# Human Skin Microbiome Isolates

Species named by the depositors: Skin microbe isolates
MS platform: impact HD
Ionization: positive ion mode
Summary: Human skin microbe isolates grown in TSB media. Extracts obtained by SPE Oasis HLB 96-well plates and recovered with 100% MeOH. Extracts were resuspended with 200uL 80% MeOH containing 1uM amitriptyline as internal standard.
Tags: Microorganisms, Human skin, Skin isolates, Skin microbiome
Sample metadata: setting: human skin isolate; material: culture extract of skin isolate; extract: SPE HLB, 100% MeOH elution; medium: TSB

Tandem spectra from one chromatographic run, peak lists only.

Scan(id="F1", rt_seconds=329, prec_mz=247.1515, peaks={98.0330: 6, 103.0241: 6, 107.0328: 20, 120.0544: 13, 124.0612: 100, 148.0649: 39, 154.0507: 23})

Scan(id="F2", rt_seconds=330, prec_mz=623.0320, peaks={269.9238: 6, 289.9301: 9, 331.9441: 16, 351.9511: 11, 353.9478: 6, 373.9572: 5, 393.9639: 27, 395.9594: 5, 413.9701: 15, 415.9658: 15, 455.9835: 23, 457.9786: 7, 475.9894: 24, 477.9852: 38, 540.0037: 100, 541.0060: 10, 558.0148: 33, 623.0317: 91})

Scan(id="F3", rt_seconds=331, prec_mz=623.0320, peaks={125.9658: 5, 289.9309: 8, 291.9276: 6, 329.9470: 5, 331.9439: 14, 351.9512: 10, 353.9466: 6, 393.9630: 25, 413.9706: 17, 415.9659: 14, 455.9824: 21, 457.9789: 7, 475.9896: 25, 477.9859: 37, 540.0042: 100, 541.0059: 11, 558.0143: 33, 623.0310: 87})

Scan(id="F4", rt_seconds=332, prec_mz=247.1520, peaks={120.0560: 22, 124.0606: 100, 125.0610: 5, 148.0648: 26, 148.9894: 6, 154.0481: 11, 165.0918: 7})

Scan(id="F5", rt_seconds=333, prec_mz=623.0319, peaks={269.9241: 5, 287.9356: 5, 289.9315: 10, 291.9246: 5, 331.9425: 14, 351.9510: 11, 353.9470: 5, 393.9637: 25, 413.9708: 18, 415.9671: 17, 455.9833: 25, 457.9781: 7, 475.9903: 27, 477.9848: 41, 540.0040: 100, 541.0071: 12, 558.0157: 36, 623.0316: 95})

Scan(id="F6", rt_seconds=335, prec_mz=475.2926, peaks={147.0948: 3, 251.0320: 100, 252.0353: 12, 307.0979: 87, 308.0992: 14, 363.1635: 57, 364.1674: 7, 365.1711: 4})

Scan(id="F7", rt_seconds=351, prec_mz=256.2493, peaks={74.0298: 4, 85.0696: 4, 88.0461: 19, 102.0624: 12, 130.0984: 4, 144.1135: 4, 256.2495: 100})

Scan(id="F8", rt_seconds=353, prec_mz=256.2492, peaks={74.0263: 4, 81.0392: 4, 88.0453: 7, 102.0638: 12, 200.1807: 5, 256.2488: 100})

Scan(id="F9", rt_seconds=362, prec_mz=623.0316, peaks={269.9228: 6, 287.9342: 5, 289.9309: 8, 331.9433: 12, 351.9527: 8, 373.9575: 6, 393.9623: 25, 395.9598: 5, 413.9711: 16, 415.9654: 15, 455.9823: 20, 457.9765: 7, 475.9888: 22, 477.9853: 38, 540.0036: 100, 541.0071: 11, 558.0143: 34, 623.0312: 96})

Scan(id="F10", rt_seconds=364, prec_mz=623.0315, peaks={289.9306: 8, 290.9152: 7, 331.9438: 15, 333.9402: 6, 351.9527: 12, 353.9473: 6, 373.9543: 6, 393.9634: 29, 413.9702: 17, 415.9677: 15, 455.9837: 24, 457.9808: 8, 475.9898: 26, 477.9857: 37, 540.0035: 100, 541.0054: 11, 558.0143: 34, 623.0312: 91})

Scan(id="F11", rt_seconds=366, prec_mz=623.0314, peaks={269.9235: 5, 289.9300: 10, 291.9274: 5, 329.9481: 5, 331.9439: 14, 333.9404: 5, 351.9510: 10, 393.9629: 23, 413.9701: 14, 415.9655: 15, 455.9814: 22, 457.9795: 8, 475.9895: 28, 477.9851: 38, 540.0038: 100, 541.0067: 9, 558.0155: 33, 623.0317: 84})

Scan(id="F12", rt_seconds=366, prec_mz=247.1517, peaks={83.0306: 10, 98.0295: 5, 107.0315: 5, 120.0541: 19, 124.0611: 100, 148.0633: 41})

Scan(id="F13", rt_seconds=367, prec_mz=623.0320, peaks={287.9359: 7, 289.9303: 10, 331.9438: 15, 351.9516: 9, 352.9351: 5, 393.9634: 27, 395.9615: 5, 413.9702: 15, 415.9667: 17, 455.9830: 23, 457.9779: 7, 475.9887: 26, 477.9857: 44, 478.9805: 6, 540.0039: 100, 541.0094: 10, 558.0153: 34, 623.0320: 94})

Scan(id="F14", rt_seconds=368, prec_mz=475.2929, peaks={104.9652: 19, 128.9266: 10, 147.0976: 9, 200.9366: 5, 250.1653: 11, 251.0313: 100, 252.0387: 7, 307.0971: 72, 308.1014: 16, 363.1627: 55, 364.1670: 9})

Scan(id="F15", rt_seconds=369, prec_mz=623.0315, peaks={269.9219: 6, 289.9304: 8, 291.9264: 6, 331.9435: 13, 351.9495: 10, 373.9557: 6, 393.9630: 23, 395.9603: 6, 413.9712: 16, 415.9651: 15, 455.9828: 22, 457.9776: 7, 475.9890: 25, 477.9861: 42, 540.0037: 100, 541.0063: 11, 558.0153: 36, 623.0314: 92})

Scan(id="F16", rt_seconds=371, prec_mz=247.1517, peaks={107.0313: 10, 120.0560: 8, 124.0612: 100, 125.0642: 4, 148.0639: 27, 154.0512: 7, 189.0934: 4})

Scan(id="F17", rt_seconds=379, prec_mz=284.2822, peaks={74.0272: 6, 79.0240: 4, 83.0540: 6, 86.0281: 4, 88.0468: 15, 97.0736: 4, 102.0618: 7, 111.0504: 6, 116.0819: 12, 125.0693: 6, 135.0921: 6, 139.0872: 4, 284.2814: 100})

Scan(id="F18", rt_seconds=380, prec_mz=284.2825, peaks={67.0205: 4, 69.0361: 6, 88.0448: 16, 102.0622: 12, 109.0731: 5, 114.0643: 4, 116.0817: 10, 214.2001: 5, 284.2818: 100})

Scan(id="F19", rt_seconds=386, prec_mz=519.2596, peaks={90.9458: 3, 104.9640: 6, 128.9295: 3, 184.8703: 5, 252.8599: 3, 519.2588: 100})

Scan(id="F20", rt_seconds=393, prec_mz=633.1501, peaks={184.8678: 4, 214.9509: 6, 225.0233: 3, 228.9685: 3, 268.9813: 2, 284.9897: 2, 301.0524: 3, 329.2296: 3, 355.0645: 2, 357.0600: 2, 631.4364: 2, 631.4903: 3, 633.1498: 100})

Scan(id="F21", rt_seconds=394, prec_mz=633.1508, peaks={64.9449: 3, 184.8678: 3, 214.9481: 3, 225.0386: 3, 226.9984: 2, 286.0017: 2, 300.0449: 2, 301.0483: 2, 329.2323: 24, 330.2341: 6, 355.0619: 4, 356.0592: 5, 357.0595: 4, 631.4669: 2, 633.1495: 100})

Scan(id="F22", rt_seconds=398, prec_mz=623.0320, peaks={125.9662: 6, 289.9315: 8, 311.9366: 6, 331.9439: 12, 351.9497: 11, 373.9561: 7, 393.9633: 26, 395.9593: 6, 413.9705: 15, 415.9666: 13, 455.9820: 21, 457.9804: 6, 475.9886: 30, 477.9842: 41, 540.0034: 100, 541.0063: 10, 558.0148: 32, 623.0311: 92})

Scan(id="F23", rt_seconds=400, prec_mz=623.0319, peaks={125.9666: 6, 287.9352: 6, 289.9323: 9, 331.9453: 11, 333.9392: 7, 351.9505: 12, 393.9625: 20, 395.9618: 6, 413.9697: 17, 415.9667: 14, 455.9832: 21, 457.9770: 7, 475.9894: 25, 477.9848: 38, 540.0039: 100, 541.0085: 12, 558.0145: 36, 623.0314: 98})

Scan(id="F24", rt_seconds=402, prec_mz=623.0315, peaks={125.9660: 6, 289.9315: 9, 329.9503: 6, 331.9435: 16, 351.9485: 8, 353.9463: 6, 373.9570: 6, 393.9626: 23, 413.9698: 14, 415.9662: 17, 455.9828: 23, 457.9785: 7, 475.9887: 27, 477.9843: 40, 540.0031: 100, 541.0070: 11, 558.0148: 37, 623.0320: 94})

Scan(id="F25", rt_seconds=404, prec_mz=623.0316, peaks={269.9244: 5, 287.9347: 6, 289.9324: 7, 331.9416: 11, 333.9396: 5, 351.9510: 9, 393.9641: 23, 395.9599: 5, 413.9695: 14, 415.9658: 13, 455.9824: 18, 457.9791: 7, 475.9910: 23, 477.9849: 43, 540.0029: 100, 541.0052: 13, 558.0142: 33, 623.0311: 94})

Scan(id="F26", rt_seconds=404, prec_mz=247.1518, peaks={107.0320: 12, 120.0539: 4, 124.0609: 100, 125.0653: 7, 148.0644: 36, 154.0494: 5, 165.0916: 13})

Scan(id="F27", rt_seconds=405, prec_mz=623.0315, peaks={289.9315: 9, 290.9154: 6, 331.9430: 15, 333.9383: 6, 351.9507: 8, 353.9466: 6, 393.9621: 26, 395.9601: 5, 413.9713: 16, 415.9658: 14, 455.9830: 23, 457.9765: 8, 475.9885: 20, 477.9857: 37, 540.0036: 100, 541.0081: 11, 558.0146: 32, 623.0319: 95})

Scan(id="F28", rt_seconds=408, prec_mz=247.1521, peaks={83.0281: 5, 107.0334: 10, 120.0540: 4, 124.0614: 100, 125.0609: 5, 148.0626: 22, 154.0528: 5, 165.0901: 5})

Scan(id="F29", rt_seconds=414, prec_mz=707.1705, peaks={158.9401: 2, 172.9599: 2, 200.9361: 2, 214.9522: 2, 283.0375: 2, 357.0560: 2, 439.2024: 1, 495.2641: 4, 551.3310: 4, 552.3237: 2, 607.3882: 5, 608.3901: 4, 663.4504: 2, 707.1710: 100})

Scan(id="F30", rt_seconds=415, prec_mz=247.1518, peaks={83.0283: 5, 107.0314: 10, 120.0542: 5, 124.0613: 100, 125.0636: 7, 148.0625: 24, 165.0906: 10})
